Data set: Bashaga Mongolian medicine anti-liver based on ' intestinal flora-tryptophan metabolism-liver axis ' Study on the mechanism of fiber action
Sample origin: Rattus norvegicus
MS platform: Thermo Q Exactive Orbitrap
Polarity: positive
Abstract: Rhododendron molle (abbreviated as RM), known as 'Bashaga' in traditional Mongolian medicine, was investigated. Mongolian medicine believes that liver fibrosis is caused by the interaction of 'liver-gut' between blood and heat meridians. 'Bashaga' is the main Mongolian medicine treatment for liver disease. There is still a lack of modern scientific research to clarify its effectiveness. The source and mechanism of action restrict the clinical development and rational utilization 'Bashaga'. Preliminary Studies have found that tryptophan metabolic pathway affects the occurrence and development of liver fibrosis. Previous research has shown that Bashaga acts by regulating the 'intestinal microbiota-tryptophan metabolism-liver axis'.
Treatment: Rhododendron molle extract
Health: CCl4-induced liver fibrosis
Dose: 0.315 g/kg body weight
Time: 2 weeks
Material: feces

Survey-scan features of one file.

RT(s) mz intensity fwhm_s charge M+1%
421 200.229 3.7e5 39 - -
421 302.269 3.6e5 24 - -
421 263.237 3.5e5 11 - -
421 407.279 3.4e5 13 - -
421 485.288 3.3e5 15 - -
421 393.261 3.3e5 23 - -
421 120.026 3.0e5 45 - -
421 423.289 2.8e5 15 - -
421 414.308 2.7e5 33 - -
421 393.314 2.7e5 15 - -
421 143.981 2.6e5 61 - -
421 207.017 2.6e5 39 - -
421 150.027 2.3e5 80 - -
421 401.305 2.3e5 11 - -
423 482.324 2.3e6 11 1 25
423 431.316 1.7e6 11 1 35
423 427.284 4.6e5 9 - -
423 132.531 4.3e5 48 - -
423 115.964 3.4e5 80 - -
423 110.522 3.3e5 17 - -
423 153.993 2.8e5 80 - -
426 586.379 2.2e6 13 1 37
426 451.320 2.1e6 7 - -
428 851.639 2.2e6 8 - -
428 469.331 2.2e6 11 - -
428 411.358 1.9e6 10 - -
428 105.070 1.7e6 10 - -
428 487.341 1.2e6 15 - -
428 504.307 1.0e6 6 - -
428 170.096 9.7e5 8 - -
428 397.310 8.7e5 34 - -
428 298.310 8.2e5 10 - -
428 437.326 5.3e5 21 - -
428 663.444 4.9e5 25 - -
428 369.278 4.6e5 10 - -
428 688.447 4.5e5 17 - -
430 217.195 2.6e6 10 - -
430 192.065 2.6e6 12 - -
430 398.305 2.5e6 8 1 20
430 749.572 2.5e6 6 - -
430 237.185 2.4e6 8 - -
430 229.159 2.4e6 8 - -
430 289.216 2.2e6 10 - -
430 412.274 2.1e6 10 - -
430 302.219 1.8e6 6 - -
430 109.101 1.8e6 8 - -
430 264.204 1.7e6 6 - -
430 257.153 1.6e6 12 2 19
430 233.153 1.6e6 10 - -
430 843.509 1.6e6 8 - -
430 834.508 1.6e6 8 - -
430 185.132 1.5e6 12 - -
430 398.241 1.5e6 10 - -
430 665.459 1.4e6 17 - -
430 203.143 1.4e6 10 - -
430 189.127 1.4e6 12 - -
430 273.185 1.3e6 8 - -
430 257.190 1.2e6 10 - -
430 433.291 1.2e6 8 - -
430 155.107 1.1e6 8 - -
430 123.117 1.1e6 8 - -
430 620.298 1.1e6 10 - -
430 199.148 1.0e6 12 - -
430 153.091 1.0e6 10 - -
430 239.143 9.7e5 10 - -
430 227.179 8.8e5 12 - -
430 558.462 8.0e5 14 - -
430 132.081 7.8e5 6 - -
430 191.143 5.6e5 10 - -
430 129.070 5.6e5 8 - -
430 433.330 5.4e5 12 - -
430 169.101 5.0e5 8 - -
430 171.117 4.7e5 19 - -
430 174.055 4.3e5 10 - -
430 128.050 3.8e5 10 - -
430 165.128 3.1e5 25 - -
432 173.132 2.7e6 10 - -
432 257.226 2.5e6 10 - -
432 225.164 2.3e6 8 - -
432 163.112 2.3e6 8 - -
432 193.122 2.2e6 10 - -
432 241.195 2.2e6 10 - -
432 451.351 2.1e6 8 - -
432 838.502 1.9e6 10 - -
432 223.169 1.9e6 10 - -
432 311.273 1.8e6 8 - -
432 169.122 1.7e6 8 - -
432 196.395 1.6e6 8 - -
432 315.232 1.5e6 8 - -
432 564.331 1.5e6 10 - -
432 157.101 1.4e6 8 - -
432 889.488 1.2e6 8 1 72
432 135.080 1.2e6 10 - -
432 568.340 1.1e6 6 - -
432 599.368 1.1e6 8 - -
432 117.070 1.1e6 12 - -
432 115.054 1.0e6 8 - -
432 339.289 9.5e5 12 - -
432 175.112 6.3e5 14 - -
432 245.645 6.1e5 12 - -
432 213.164 5.3e5 19 - -
432 447.346 5.1e5 15 - -
432 363.337 4.5e5 10 - -
432 183.117 4.2e5 8 - -
432 487.287 3.5e5 17 - -
434 488.246 2.4e6 14 1 32
434 151.112 8.0e5 12 - -
434 483.309 6.7e5 19 - -
434 497.324 6.4e5 17 - -
434 519.330 6.4e5 17 - -
434 547.361 6.0e5 32 - -
436 481.329 2.6e6 12 - -
436 342.337 2.4e6 8 - -
436 544.340 2.3e6 10 1 44
436 395.331 1.7e6 19 1 36
436 600.357 1.2e6 8 - -
436 371.240 9.9e5 6 - -
436 407.330 9.2e5 12 - -
436 248.148 8.1e5 14 - -
436 219.138 7.2e5 12 - -
436 405.314 7.1e5 19 - -
436 529.250 6.6e5 17 - -
436 499.340 6.0e5 21 - -
436 515.371 5.7e5 19 - -
436 503.335 4.8e5 19 - -
436 873.616 4.3e5 15 - -
438 892.550 2.3e6 14 1 47
438 503.370 1.7e6 23 1 37
438 324.272 1.5e6 8 - -
438 415.188 1.2e6 6 - -
438 485.324 1.2e6 11 - -
438 445.368 1.1e6 11 - -
438 443.315 1.0e6 15 1 23
438 193.159 7.5e5 17 - -
438 414.357 5.9e5 11 - -
438 531.329 3.3e5 11 - -
438 577.233 3.2e5 8 - -
438 377.320 2.9e5 17 - -
438 372.347 2.6e5 8 - -
438 335.219 2.4e5 24 - -
438 137.096 2.2e5 8 - -
438 403.284 2.1e5 11 - -
438 445.277 2.0e5 32 - -
438 259.205 2.0e5 8 - -
440 427.321 1.9e6 11 - -
440 445.331 8.9e5 19 - -
440 471.347 6.7e5 15 - -
440 424.282 5.5e5 9 - -
442 394.277 2.4e6 9 1 28
442 437.341 1.5e6 11 1 27
442 293.211 1.2e6 21 - -
442 455.352 1.0e6 13 1 38
442 348.272 9.8e5 6 - -
442 441.372 9.7e5 9 - -
442 359.185 8.2e5 13 - -
442 498.327 4.9e5 11 - -
442 391.284 3.3e5 13 - -
442 311.185 3.0e5 132 - -
442 439.284 2.9e5 22 - -
442 426.308 2.3e5 15 - -
444 281.247 2.1e6 11 - -
444 263.237 1.3e6 11 - -
444 417.297 1.0e6 13 - -
444 358.368 6.9e5 9 - -
444 453.336 4.0e5 17 - -
444 245.226 4.0e5 11 - -
444 526.301 2.9e5 9 - -
444 489.357 2.8e5 24 - -
444 399.287 2.1e5 11 - -
444 431.352 1.9e5 13 - -
446 393.315 2.4e6 9 1 31
446 421.310 2.0e6 9 - -
446 871.605 1.4e6 9 1 69
446 506.384 1.2e6 9 - -
446 381.315 9.5e5 13 - -
446 353.267 7.7e5 9 - -
446 217.159 7.3e5 9 - -
446 488.373 7.2e5 9 - -
446 625.464 6.3e5 11 - -
446 200.227 4.3e5 15 - -
446 603.483 4.2e5 9 - -
446 391.245 4.1e5 17 - -
446 209.096 2.5e5 11 - -
446 271.205 2.0e5 30 - -
449 326.378 1.9e6 9 - -
449 455.315 1.6e6 13 1 29
449 419.352 9.8e5 9 - -
449 441.301 5.7e5 21 - -
449 415.211 3.7e5 13 - -
449 523.361 3.7e5 9 - -
449 449.326 3.3e5 17 - -
449 353.248 3.2e5 13 - -
449 195.081 2.6e5 15 - -
449 463.378 2.3e5 30 - -
449 481.293 2.2e5 13 - -
449 327.268 2.2e5 19 - -
451 417.336 2.0e6 11 1 27
451 540.368 1.5e6 9 - -
451 407.330 1.1e6 13 1 32
451 401.287 9.1e5 9 - -
